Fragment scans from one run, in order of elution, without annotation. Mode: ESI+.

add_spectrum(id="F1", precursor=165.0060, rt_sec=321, ions={
    127.054: 100,
    139.052: 34,
    140.056: 35,
    143.066: 18,
    145.069: 22,
    152.062: 50,
    153.065: 27
})

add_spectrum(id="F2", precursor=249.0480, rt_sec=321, ions={
    196.063: 36,
    207.081: 59,
    220.084: 40,
    220.097: 49,
    221.127: 35,
    223.091: 41,
    223.132: 43,
    225.099: 59,
    232.076: 42,
    233.058: 42,
    233.109: 71,
    234.101: 69,
    235.106: 45,
    249.051: 100
})

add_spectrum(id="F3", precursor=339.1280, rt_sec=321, ions={
    195.112: 11,
    245.127: 8,
    269.118: 7,
    295.137: 8,
    296.133: 7,
    297.153: 7,
    310.150: 7,
    313.123: 6,
    320.128: 6,
    321.110: 11,
    323.136: 13,
    324.097: 13,
    324.120: 6,
    339.126: 100
})

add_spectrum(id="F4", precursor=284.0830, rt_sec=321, ions={
    241.110: 40,
    242.080: 100,
    242.119: 43,
    243.083: 33,
    243.108: 42,
    244.083: 30,
    255.099: 30,
    256.097: 58,
    257.127: 40,
    257.192: 32,
    266.079: 49,
    266.114: 36,
    267.067: 30,
    268.098: 62
})

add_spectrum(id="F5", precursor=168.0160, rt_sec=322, ions={
    115.053: 20,
    126.051: 18,
    127.053: 100,
    128.063: 29,
    129.069: 25,
    140.047: 19,
    141.068: 31,
    142.068: 45,
    145.065: 36,
    152.056: 54,
    152.069: 19,
    154.079: 15,
    166.061: 29,
    166.075: 29
})

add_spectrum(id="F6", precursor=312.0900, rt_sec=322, ions={
    241.093: 32,
    256.111: 53,
    266.124: 33,
    269.105: 50,
    270.113: 38,
    283.111: 36,
    285.159: 100,
    286.163: 32,
    293.115: 47,
    294.075: 41,
    294.153: 39,
    296.099: 36,
    296.129: 47,
    297.130: 42
})

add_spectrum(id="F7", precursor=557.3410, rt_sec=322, ions={
    119.088: 22,
    159.085: 22,
    185.108: 27,
    382.283: 22,
    390.196: 32,
    409.206: 29,
    445.246: 26,
    515.202: 20,
    528.182: 23,
    528.232: 21,
    538.158: 28,
    539.217: 27,
    541.202: 50,
    557.347: 100
})

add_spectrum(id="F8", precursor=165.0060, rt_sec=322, ions={
    127.055: 100,
    141.067: 29,
    145.062: 17,
    152.062: 19,
    163.055: 13
})

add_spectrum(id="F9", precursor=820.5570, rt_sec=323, ions={
    673.389: 100,
    674.392: 31,
    675.396: 7,
    782.570: 10,
    784.584: 8,
    820.549: 6
})

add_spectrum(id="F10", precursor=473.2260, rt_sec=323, ions={
    171.045: 5,
    201.053: 3,
    203.073: 3,
    281.118: 3,
    293.117: 3,
    309.112: 5,
    321.114: 3,
    412.168: 3,
    430.178: 3,
    433.158: 3,
    455.203: 4,
    457.220: 3,
    458.234: 3,
    473.231: 100
})

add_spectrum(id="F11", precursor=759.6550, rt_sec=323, ions={
    86.096: 9,
    125.000: 6,
    184.073: 100,
    185.077: 8,
    498.376: 6
})

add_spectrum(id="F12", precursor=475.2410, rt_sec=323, ions={
    294.129: 46,
    365.206: 100,
    394.162: 39,
    430.175: 39,
    434.227: 48,
    435.160: 38,
    437.197: 93,
    456.150: 41,
    457.233: 56,
    458.161: 60,
    459.170: 75,
    460.234: 50
})

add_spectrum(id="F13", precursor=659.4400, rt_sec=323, ions={
    239.145: 18,
    253.119: 16,
    313.179: 100,
    314.180: 17,
    510.189: 17,
    545.262: 24,
    547.271: 21,
    550.211: 18,
    598.264: 16,
    610.366: 16,
    627.364: 29,
    642.260: 21,
    643.262: 17,
    644.193: 16
})

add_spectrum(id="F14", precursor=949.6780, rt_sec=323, ions={
    297.198: 23,
    390.240: 25,
    402.192: 25,
    454.167: 23,
    492.710: 34,
    584.419: 43,
    585.412: 25,
    597.345: 27,
    691.381: 24,
    707.444: 60,
    746.170: 23,
    821.520: 100,
    822.508: 57,
    919.521: 34
})

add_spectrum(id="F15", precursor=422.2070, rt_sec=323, ions={
    262.195: 24,
    337.120: 21,
    366.215: 25,
    368.047: 26,
    379.175: 21,
    380.139: 24,
    381.159: 27,
    383.131: 26,
    390.172: 22,
    394.238: 100,
    404.190: 24,
    405.139: 32,
    405.206: 25,
    406.201: 29
})

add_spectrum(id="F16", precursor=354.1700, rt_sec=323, ions={
    160.075: 8,
    162.093: 8,
    200.110: 7,
    214.123: 6,
    223.146: 9,
    224.108: 7,
    238.122: 11,
    251.177: 8,
    252.137: 11,
    266.154: 32,
    266.190: 20,
    267.162: 7,
    294.185: 100,
    295.189: 31
})

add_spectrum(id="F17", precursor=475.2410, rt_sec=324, ions={
    231.110: 10,
    231.127: 9,
    365.203: 21,
    416.147: 8,
    434.213: 10,
    437.193: 100,
    438.190: 13,
    438.209: 8,
    456.188: 17,
    457.175: 13,
    458.159: 13,
    459.157: 11,
    459.215: 11,
    460.175: 10
})

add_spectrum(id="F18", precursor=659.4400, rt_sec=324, ions={
    145.101: 47,
    188.063: 74,
    210.091: 48,
    313.179: 83,
    561.251: 100,
    572.142: 43,
    598.207: 62,
    617.239: 50,
    641.198: 53,
    641.337: 60,
    641.387: 60,
    642.261: 81,
    643.200: 43,
    643.287: 54
})

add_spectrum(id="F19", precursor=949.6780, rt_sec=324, ions={
    177.100: 31,
    293.186: 35,
    516.378: 29,
    584.410: 51,
    738.408: 41,
    821.509: 100,
    846.518: 70,
    847.524: 32,
    892.511: 30,
    908.230: 31,
    949.664: 30
})

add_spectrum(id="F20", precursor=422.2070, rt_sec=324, ions={
    298.188: 13,
    341.133: 12,
    365.154: 10,
    377.187: 13,
    379.165: 17,
    381.142: 12,
    381.171: 10,
    396.221: 20,
    403.169: 10,
    404.180: 15,
    405.197: 15,
    406.194: 13,
    407.180: 11,
    422.205: 100
})

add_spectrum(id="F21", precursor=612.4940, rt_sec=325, ions={
    296.149: 63,
    444.350: 100,
    477.218: 63,
    531.153: 58,
    594.282: 71,
    595.288: 68
})

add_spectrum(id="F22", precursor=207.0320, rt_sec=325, ions={
    165.064: 20,
    180.082: 24,
    192.098: 50,
    205.077: 100
})

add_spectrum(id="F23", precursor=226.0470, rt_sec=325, ions={
    169.076: 12,
    206.084: 33,
    207.092: 100,
    208.095: 20
})

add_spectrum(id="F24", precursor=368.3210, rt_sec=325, ions={
    214.158: 100,
    244.132: 27,
    247.145: 28,
    255.093: 38,
    283.263: 33,
    310.135: 26,
    340.321: 74,
    350.174: 29,
    351.108: 37,
    351.168: 31,
    352.156: 29,
    353.103: 32,
    354.122: 28
})

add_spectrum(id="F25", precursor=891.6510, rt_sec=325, ions={
    745.447: 100
})

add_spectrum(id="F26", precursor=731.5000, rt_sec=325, ions={
    184.073: 29,
    437.276: 6,
    505.268: 15,
    572.341: 12,
    573.343: 7,
    600.329: 7,
    618.348: 100,
    619.344: 29,
    620.365: 5
})

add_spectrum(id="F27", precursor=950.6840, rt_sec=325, ions={
    236.150: 26,
    399.169: 35,
    427.075: 23,
    480.369: 22,
    512.245: 30,
    545.366: 22,
    584.411: 65,
    585.422: 23,
    821.527: 100,
    822.522: 62,
    846.526: 29,
    847.516: 57,
    888.268: 28,
    892.530: 39
})

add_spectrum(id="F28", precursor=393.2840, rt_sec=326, ions={
    173.098: 78,
    174.100: 18,
    221.165: 21,
    249.159: 24,
    251.167: 19,
    277.154: 100,
    278.155: 25,
    334.104: 20,
    348.216: 18,
    348.232: 40,
    350.171: 21,
    351.174: 19,
    376.159: 26,
    377.115: 16
})

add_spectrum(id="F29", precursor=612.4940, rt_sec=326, ions={
    145.066: 82,
    261.098: 58,
    486.190: 56,
    490.127: 70,
    546.215: 66,
    568.250: 85,
    573.152: 62,
    579.280: 100,
    580.231: 57,
    580.266: 78,
    595.268: 60,
    597.243: 69,
    597.266: 74,
    598.176: 100
})

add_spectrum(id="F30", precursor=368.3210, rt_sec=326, ions={
    214.161: 100,
    294.106: 38,
    308.092: 30,
    327.117: 32,
    328.196: 28,
    329.114: 33,
    350.134: 29,
    350.165: 38,
    352.092: 45,
    354.107: 29,
    354.164: 31
})

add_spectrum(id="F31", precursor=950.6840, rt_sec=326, ions={
    86.096: 28,
    275.173: 20,
    498.375: 25,
    545.357: 27,
    584.407: 27,
    584.429: 45,
    585.423: 23,
    598.325: 21,
    708.461: 23,
    775.151: 24,
    821.515: 100,
    822.507: 31,
    823.519: 28,
    846.505: 31
})

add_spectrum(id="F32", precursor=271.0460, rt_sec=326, ions={
    168.118: 53,
    189.052: 83,
    191.152: 61,
    214.090: 64,
    226.091: 58,
    228.102: 66,
    230.071: 48,
    242.118: 100,
    243.076: 96,
    243.111: 60,
    244.097: 46,
    253.121: 66,
    254.082: 67,
    256.104: 61
})

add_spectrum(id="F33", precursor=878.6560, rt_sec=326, ions={
    731.466: 100,
    732.471: 37
})

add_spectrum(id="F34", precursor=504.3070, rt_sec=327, ions={
    247.159: 2,
    278.135: 3,
    345.216: 4,
    391.221: 21,
    392.224: 5,
    419.001: 1,
    431.230: 2,
    446.192: 2,
    460.182: 2,
    463.234: 2,
    487.170: 2,
    488.169: 2,
    489.173: 2,
    504.305: 100
})

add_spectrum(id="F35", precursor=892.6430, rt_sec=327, ions={
    182.116: 15,
    289.154: 14,
    477.308: 13,
    502.320: 15,
    576.370: 24,
    577.377: 11,
    665.423: 13,
    727.449: 14,
    745.452: 100,
    746.449: 44,
    747.305: 10,
    747.451: 11,
    835.465: 10,
    890.502: 11
})

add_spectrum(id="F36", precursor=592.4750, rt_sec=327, ions={
    160.074: 36,
    297.177: 20,
    354.174: 22,
    416.351: 100,
    417.354: 27,
    427.133: 24,
    534.192: 27,
    564.301: 24,
    574.229: 22,
    574.265: 29,
    574.431: 27,
    575.235: 24,
    576.221: 20,
    577.210: 26
})

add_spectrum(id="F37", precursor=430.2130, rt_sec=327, ions={
    291.167: 56,
    313.143: 38,
    348.126: 32,
    352.103: 35,
    385.179: 45,
    389.151: 100,
    398.162: 37,
    411.131: 45,
    413.145: 48,
    414.180: 33,
    415.163: 58,
    416.169: 33
})

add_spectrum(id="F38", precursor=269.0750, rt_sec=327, ions={
    174.090: 22,
    198.098: 33,
    202.080: 25,
    211.089: 24,
    226.090: 21,
    227.071: 22,
    240.100: 26,
    242.118: 22,
    250.089: 19,
    250.117: 22,
    252.100: 24,
    253.090: 47,
    254.119: 23,
    269.074: 100
})

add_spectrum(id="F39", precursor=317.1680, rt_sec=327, ions={
    202.093: 23,
    246.105: 20,
    260.129: 21,
    274.183: 32,
    275.094: 26,
    277.090: 25,
    277.117: 21,
    278.092: 36,
    279.090: 20,
    290.118: 38,
    298.140: 20,
    301.106: 26,
    303.101: 22,
    317.169: 100
})

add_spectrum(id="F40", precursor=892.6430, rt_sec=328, ions={
    157.101: 13,
    295.196: 19,
    477.317: 14,
    493.388: 13,
    495.315: 12,
    545.367: 22,
    576.378: 14,
    577.382: 18,
    665.435: 30,
    683.424: 19,
    745.450: 100,
    746.453: 21,
    767.229: 12,
    892.633: 15
})

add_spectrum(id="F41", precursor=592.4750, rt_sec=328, ions={
    300.164: 48,
    379.082: 54,
    416.356: 100,
    509.187: 48,
    525.183: 70,
    550.209: 46,
    550.287: 70,
    574.245: 64,
    575.189: 47,
    575.229: 53,
    576.156: 49,
    578.339: 45
})

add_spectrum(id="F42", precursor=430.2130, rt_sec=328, ions={
    322.106: 55,
    389.148: 53,
    402.178: 66,
    411.132: 55,
    412.115: 56,
    413.149: 55,
    415.113: 48,
    415.135: 100,
    415.160: 66
})

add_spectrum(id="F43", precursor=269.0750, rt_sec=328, ions={
    211.080: 23,
    213.112: 28,
    227.075: 22,
    227.091: 17,
    228.101: 29,
    240.144: 18,
    241.090: 24,
    242.101: 22,
    246.049: 17,
    250.075: 17,
    252.142: 17,
    253.090: 36,
    253.127: 19,
    269.076: 100
})

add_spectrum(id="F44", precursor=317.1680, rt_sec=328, ions={
    245.110: 69,
    272.123: 39,
    275.141: 49,
    276.108: 100,
    276.130: 42,
    278.112: 57,
    289.135: 46,
    290.094: 56,
    290.118: 61,
    298.139: 60,
    301.078: 37,
    302.100: 43,
    303.099: 75,
    303.139: 44
})

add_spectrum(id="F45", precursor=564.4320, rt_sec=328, ions={
    426.248: 64,
    453.201: 73,
    520.232: 77,
    520.296: 92,
    527.218: 78,
    532.304: 65,
    533.280: 82,
    546.240: 97,
    547.199: 98,
    548.248: 74,
    549.205: 100,
    550.175: 64
})

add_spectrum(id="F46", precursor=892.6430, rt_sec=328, ions={
    182.122: 12,
    295.200: 15,
    362.166: 11,
    477.309: 23,
    576.376: 20,
    658.472: 11,
    706.277: 9,
    745.447: 100,
    746.453: 37,
    747.465: 10,
    784.049: 10,
    797.220: 13,
    868.432: 10,
    875.444: 9
})

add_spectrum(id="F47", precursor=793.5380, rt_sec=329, ions={
    646.378: 100,
    647.381: 29,
    648.385: 5
})

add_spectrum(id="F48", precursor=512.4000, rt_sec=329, ions={
    123.117: 5,
    255.231: 19,
    256.234: 4,
    312.290: 100,
    313.292: 17,
    338.300: 4,
    471.232: 4,
    494.257: 2,
    495.218: 2,
    496.171: 2,
    512.394: 62
})

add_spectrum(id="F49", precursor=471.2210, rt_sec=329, ions={
    129.044: 5,
    174.056: 8,
    338.172: 5,
    341.188: 5,
    341.214: 8,
    361.115: 5,
    391.209: 7,
    425.233: 9,
    432.234: 25,
    440.159: 5,
    453.226: 24,
    454.236: 6,
    456.216: 8,
    471.227: 100
})

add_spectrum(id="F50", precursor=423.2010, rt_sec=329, ions={
    81.070: 22,
    279.178: 23,
    297.184: 29,
    298.195: 44,
    299.195: 43,
    364.160: 31,
    380.223: 100,
    383.142: 49,
    405.188: 36,
    405.208: 61,
    405.232: 23,
    406.212: 42,
    407.150: 46
})

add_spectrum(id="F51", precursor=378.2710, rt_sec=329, ions={
    96.044: 77,
    233.134: 68,
    293.223: 99,
    324.198: 78,
    333.101: 67,
    336.122: 73,
    338.134: 76,
    339.176: 84,
    350.151: 88,
    362.144: 89,
    362.171: 69,
    363.101: 100,
    363.166: 89
})

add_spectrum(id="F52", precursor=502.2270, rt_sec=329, ions={
    203.070: 3,
    283.182: 4,
    420.181: 4,
    421.158: 4,
    421.187: 4,
    423.182: 4,
    439.228: 3,
    460.170: 3,
    484.169: 5,
    484.222: 12,
    484.332: 3,
    485.161: 3,
    486.195: 4,
    502.220: 100
})

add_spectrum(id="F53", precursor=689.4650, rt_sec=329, ions={
    295.169: 50,
    326.097: 66,
    365.139: 50,
    381.203: 50,
    395.152: 52,
    431.187: 98,
    539.189: 100,
    657.376: 100,
    658.378: 92,
    671.248: 62,
    672.281: 49,
    672.309: 58,
    673.305: 59,
    674.306: 91
})

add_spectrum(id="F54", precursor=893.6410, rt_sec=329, ions={
    545.366: 9,
    745.448: 100,
    746.449: 37,
    747.453: 10,
    891.531: 38
})

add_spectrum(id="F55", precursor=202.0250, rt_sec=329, ions={
    158.065: 30,
    159.074: 18,
    160.072: 22,
    161.062: 18,
    162.055: 27,
    164.061: 100,
    173.076: 18,
    173.098: 17,
    174.073: 18,
    174.093: 45,
    176.074: 34,
    184.076: 38,
    186.089: 51,
    187.086: 30
})

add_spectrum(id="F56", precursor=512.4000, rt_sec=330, ions={
    255.230: 16,
    276.263: 10,
    312.288: 100,
    313.296: 22,
    353.159: 11,
    440.151: 10,
    472.183: 10,
    483.213: 11,
    494.301: 12,
    495.186: 13
})

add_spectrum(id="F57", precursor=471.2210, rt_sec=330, ions={
    249.195: 24,
    359.179: 27,
    391.193: 12,
    392.186: 12,
    432.228: 39,
    432.245: 14,
    439.155: 16,
    442.210: 11,
    442.267: 15,
    453.183: 13,
    453.221: 18,
    454.223: 19,
    456.198: 11,
    471.227: 100
})

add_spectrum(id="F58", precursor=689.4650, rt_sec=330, ions={
    173.074: 42,
    263.231: 42,
    391.079: 55,
    397.103: 39,
    417.083: 74,
    479.206: 37,
    539.110: 47,
    549.318: 39,
    570.338: 54,
    581.321: 43,
    659.369: 69,
    674.247: 54,
    674.310: 56,
    689.470: 100
})

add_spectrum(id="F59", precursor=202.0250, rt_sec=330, ions={
    130.060: 23,
    132.079: 19,
    160.076: 60,
    161.111: 38,
    164.063: 100,
    165.070: 26,
    173.112: 33,
    175.087: 43,
    177.061: 26,
    185.066: 30,
    186.062: 21,
    186.094: 39,
    187.020: 19,
    190.078: 29
})

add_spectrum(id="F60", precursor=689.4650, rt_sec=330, ions={
    184.075: 82,
    503.217: 53,
    530.761: 56,
    607.228: 56,
    608.326: 97,
    610.336: 56,
    629.401: 53,
    660.272: 76,
    662.368: 75,
    672.214: 56,
    672.289: 61,
    673.278: 100,
    674.225: 67,
    675.193: 62
})

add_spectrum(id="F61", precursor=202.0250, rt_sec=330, ions={
    131.055: 29,
    160.080: 46,
    161.079: 40,
    162.044: 54,
    163.052: 47,
    164.061: 100,
    173.099: 57,
    174.086: 25,
    175.088: 43,
    176.066: 44,
    184.079: 45,
    185.071: 36,
    188.073: 51,
    190.077: 47
})

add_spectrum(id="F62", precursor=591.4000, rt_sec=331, ions={
    365.203: 12,
    432.281: 13,
    433.283: 4,
    460.281: 3,
    478.289: 100,
    479.291: 23,
    480.293: 3
})

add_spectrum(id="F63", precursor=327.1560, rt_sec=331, ions={
    167.060: 19,
    168.064: 3,
    185.072: 3,
    195.055: 8,
    213.068: 3,
    280.145: 100,
    281.148: 24,
    282.153: 2,
    293.153: 5
})

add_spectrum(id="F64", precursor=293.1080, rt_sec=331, ions={
    199.070: 35,
    213.093: 39,
    233.093: 32,
    237.087: 42,
    250.093: 36,
    251.110: 82,
    251.144: 43,
    265.126: 38,
    265.161: 41,
    266.120: 44,
    275.142: 100,
    276.149: 37,
    278.110: 39,
    279.110: 28
})

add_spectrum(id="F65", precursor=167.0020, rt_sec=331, ions={
    115.057: 5,
    127.054: 31,
    128.057: 10,
    128.070: 6,
    139.041: 19,
    140.050: 100,
    141.050: 11,
    141.069: 17,
    145.061: 4,
    152.063: 8,
    153.069: 7,
    154.075: 7,
    165.072: 23,
    165.104: 6
})

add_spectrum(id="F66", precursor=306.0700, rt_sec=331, ions={
    184.063: 51,
    226.075: 51,
    247.142: 48,
    263.102: 100,
    264.104: 85,
    265.123: 53,
    267.104: 45,
    277.096: 62,
    277.116: 52,
    278.096: 51,
    278.132: 46,
    279.106: 59,
    279.144: 50,
    291.090: 67
})

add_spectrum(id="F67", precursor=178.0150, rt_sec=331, ions={
    96.960: 3,
    98.961: 24,
    136.098: 4,
    139.987: 13,
    140.049: 100,
    140.126: 3,
    141.052: 5,
    151.056: 3,
    152.063: 8,
    153.068: 3,
    154.068: 4,
    165.070: 10,
    166.075: 4,
    176.067: 5
})

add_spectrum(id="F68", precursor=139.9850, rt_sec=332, ions={
    90.045: 13,
    98.965: 22,
    99.011: 18,
    113.039: 64,
    115.056: 100,
    116.043: 8,
    116.056: 15,
    117.061: 13,
    128.061: 25,
    138.050: 18
})

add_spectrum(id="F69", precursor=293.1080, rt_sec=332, ions={
    214.089: 43,
    233.098: 67,
    237.085: 50,
    250.086: 95,
    251.108: 100,
    252.067: 52,
    252.102: 55,
    264.103: 59,
    265.136: 79,
    266.122: 47,
    267.099: 46,
    275.142: 76,
    276.141: 60,
    277.083: 52
})

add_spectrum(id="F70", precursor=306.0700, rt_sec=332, ions={
    95.089: 35,
    195.157: 76,
    249.140: 43,
    263.096: 68,
    263.122: 53,
    264.110: 64,
    264.169: 100,
    265.078: 47,
    266.128: 34,
    278.116: 85,
    280.125: 34,
    290.131: 36,
    292.095: 47,
    292.126: 38
})

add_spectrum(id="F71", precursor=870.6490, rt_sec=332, ions={
    70.066: 13,
    86.097: 98,
    127.088: 10,
    155.082: 24,
    223.104: 6,
    297.218: 13,
    320.159: 91,
    321.165: 17,
    325.212: 100,
    326.215: 17,
    433.237: 5,
    438.297: 67,
    439.300: 11,
    551.373: 5
})

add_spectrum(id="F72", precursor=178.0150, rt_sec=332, ions={
    96.963: 6,
    98.962: 43,
    139.054: 9,
    139.986: 29,
    140.048: 100,
    141.048: 6,
    151.059: 10,
    152.062: 21,
    153.072: 15,
    154.070: 5,
    162.055: 6,
    165.071: 22,
    166.077: 15,
    176.061: 8
})

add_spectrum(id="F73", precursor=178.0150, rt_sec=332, ions={
    98.961: 90,
    134.063: 11,
    139.054: 8,
    139.987: 31,
    140.050: 100,
    141.059: 8,
    151.053: 7,
    152.061: 10,
    154.067: 7,
    162.091: 20,
    165.066: 13,
    165.077: 8,
    166.074: 11,
    176.069: 26
})

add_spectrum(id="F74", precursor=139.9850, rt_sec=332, ions={
    97.960: 11,
    98.962: 7,
    98.987: 13,
    99.014: 16,
    101.035: 6,
    102.016: 12,
    115.051: 37,
    115.058: 100,
    116.047: 28,
    116.060: 36,
    117.061: 7,
    117.074: 26,
    122.063: 9,
    128.065: 17
})

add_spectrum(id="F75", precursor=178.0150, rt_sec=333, ions={
    96.960: 13,
    98.961: 100,
    137.984: 18,
    139.989: 44,
    140.049: 82,
    140.062: 15,
    141.055: 10,
    151.058: 20,
    152.055: 15,
    153.070: 29,
    162.092: 13,
    163.081: 9,
    165.071: 48,
    166.076: 10
})

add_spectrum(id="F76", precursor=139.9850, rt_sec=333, ions={
    86.875: 3,
    89.035: 3,
    94.072: 3,
    95.061: 3,
    98.960: 21,
    99.011: 3,
    100.014: 6,
    114.035: 6,
    114.048: 5,
    115.047: 30,
    115.055: 100,
    116.047: 9,
    116.063: 5,
    128.063: 8
})

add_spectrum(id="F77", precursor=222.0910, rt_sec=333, ions={
    147.068: 23,
    148.070: 6,
    163.089: 5,
    179.071: 4,
    179.089: 4,
    180.075: 4,
    181.076: 4,
    181.100: 4,
    194.097: 4,
    195.102: 7,
    204.138: 70,
    205.137: 7,
    207.113: 4,
    222.092: 100
})

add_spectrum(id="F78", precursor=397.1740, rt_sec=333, ions={
    350.191: 93,
    357.116: 76,
    368.126: 90,
    379.187: 77,
    380.143: 100,
    380.179: 87,
    380.215: 87,
    382.134: 98,
    385.135: 92
})

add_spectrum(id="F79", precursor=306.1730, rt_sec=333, ions={
    194.152: 7,
    195.160: 9,
    235.096: 7,
    261.104: 7,
    264.096: 9,
    264.170: 100,
    265.082: 9,
    265.157: 7,
    265.176: 14,
    267.104: 7,
    278.119: 13,
    290.117: 8,
    291.103: 9,
    292.102: 10
})

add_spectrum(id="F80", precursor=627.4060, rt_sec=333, ions={
    248.073: 51,
    282.112: 63,
    341.142: 54,
    353.061: 53,
    547.213: 62,
    570.292: 100,
    591.383: 55,
    592.362: 87,
    608.426: 62,
    609.255: 88,
    609.360: 74,
    610.365: 65,
    611.267: 61,
    612.257: 72
})

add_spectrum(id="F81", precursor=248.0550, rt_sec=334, ions={
    132.058: 16,
    165.029: 14,
    165.043: 13,
    179.115: 12,
    181.095: 37,
    193.101: 16,
    205.057: 100,
    206.062: 27,
    206.105: 18,
    207.078: 21,
    220.078: 12,
    221.167: 22,
    223.114: 12,
    234.091: 18
})

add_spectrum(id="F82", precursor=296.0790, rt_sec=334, ions={
    225.092: 38,
    227.107: 38,
    253.110: 43,
    255.109: 100,
    267.100: 78,
    278.124: 42,
    279.070: 34,
    279.107: 34,
    280.075: 50,
    280.098: 70,
    280.124: 67,
    281.093: 53,
    281.118: 38,
    281.130: 42
})

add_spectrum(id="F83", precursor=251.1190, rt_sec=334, ions={
    173.072: 10,
    208.120: 5,
    211.088: 8,
    212.067: 6,
    213.099: 10,
    223.121: 5,
    225.106: 5,
    226.084: 5,
    226.118: 5,
    227.117: 6,
    236.082: 5,
    236.102: 7,
    239.097: 6,
    251.116: 100
})

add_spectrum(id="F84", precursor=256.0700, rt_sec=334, ions={
    173.075: 100,
    174.067: 37,
    197.072: 55,
    199.094: 34,
    213.103: 90,
    214.075: 66,
    227.105: 33,
    228.092: 40,
    237.089: 28,
    238.119: 44,
    240.068: 40,
    240.094: 34,
    241.093: 31,
    241.133: 32
})

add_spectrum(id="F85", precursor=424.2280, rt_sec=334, ions={
    241.195: 46,
    283.172: 53,
    298.195: 100,
    299.198: 57,
    342.101: 46,
    366.141: 44,
    368.219: 55,
    378.205: 50,
    384.140: 66,
    385.165: 46,
    398.182: 72,
    405.134: 43,
    406.200: 45,
    406.231: 62
})

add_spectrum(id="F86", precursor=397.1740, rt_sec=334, ions={
    202.092: 53,
    233.090: 60,
    314.099: 57,
    319.120: 53,
    340.241: 72,
    368.163: 73,
    379.147: 56,
    379.175: 92,
    380.147: 83,
    381.357: 61,
    382.151: 100
})

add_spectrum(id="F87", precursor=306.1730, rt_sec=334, ions={
    240.103: 31,
    241.100: 14,
    247.086: 35,
    249.091: 13,
    250.154: 12,
    263.125: 16,
    264.075: 21,
    264.102: 21,
    264.172: 18,
    265.113: 15,
    278.116: 100,
    279.121: 27,
    280.095: 18,
    291.082: 17
})

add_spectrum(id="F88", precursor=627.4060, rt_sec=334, ions={
    127.038: 19,
    214.228: 23,
    258.116: 19,
    313.182: 21,
    397.127: 24,
    515.229: 22,
    527.178: 24,
    568.234: 21,
    570.193: 19,
    601.280: 27,
    609.292: 20,
    609.355: 31,
    610.357: 19,
    627.415: 100
})

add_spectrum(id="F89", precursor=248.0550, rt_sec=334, ions={
    193.053: 38,
    205.056: 46,
    206.065: 44,
    206.097: 33,
    207.111: 65,
    219.069: 40,
    219.091: 100,
    220.085: 43,
    221.087: 35,
    223.079: 39,
    223.138: 33,
    232.068: 80,
    232.085: 77,
    234.060: 43
})

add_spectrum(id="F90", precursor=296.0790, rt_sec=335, ions={
    252.088: 69,
    253.096: 48,
    253.120: 49,
    254.114: 80,
    256.086: 68,
    268.089: 45,
    269.089: 69,
    269.166: 100,
    278.075: 45,
    279.093: 52,
    280.091: 95,
    280.132: 80,
    281.084: 48,
    282.106: 47
})

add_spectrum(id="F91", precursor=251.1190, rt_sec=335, ions={
    195.103: 36,
    197.076: 35,
    211.087: 88,
    222.110: 31,
    223.089: 56,
    224.105: 36,
    224.117: 46,
    225.085: 49,
    225.099: 48,
    232.078: 100,
    235.097: 41,
    236.081: 47,
    236.109: 50,
    237.111: 31
})

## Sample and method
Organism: Lecanicillium psalliotae
Mass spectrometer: Xevo TQ MS
Sample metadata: medium: coffee; strain: H35
Title: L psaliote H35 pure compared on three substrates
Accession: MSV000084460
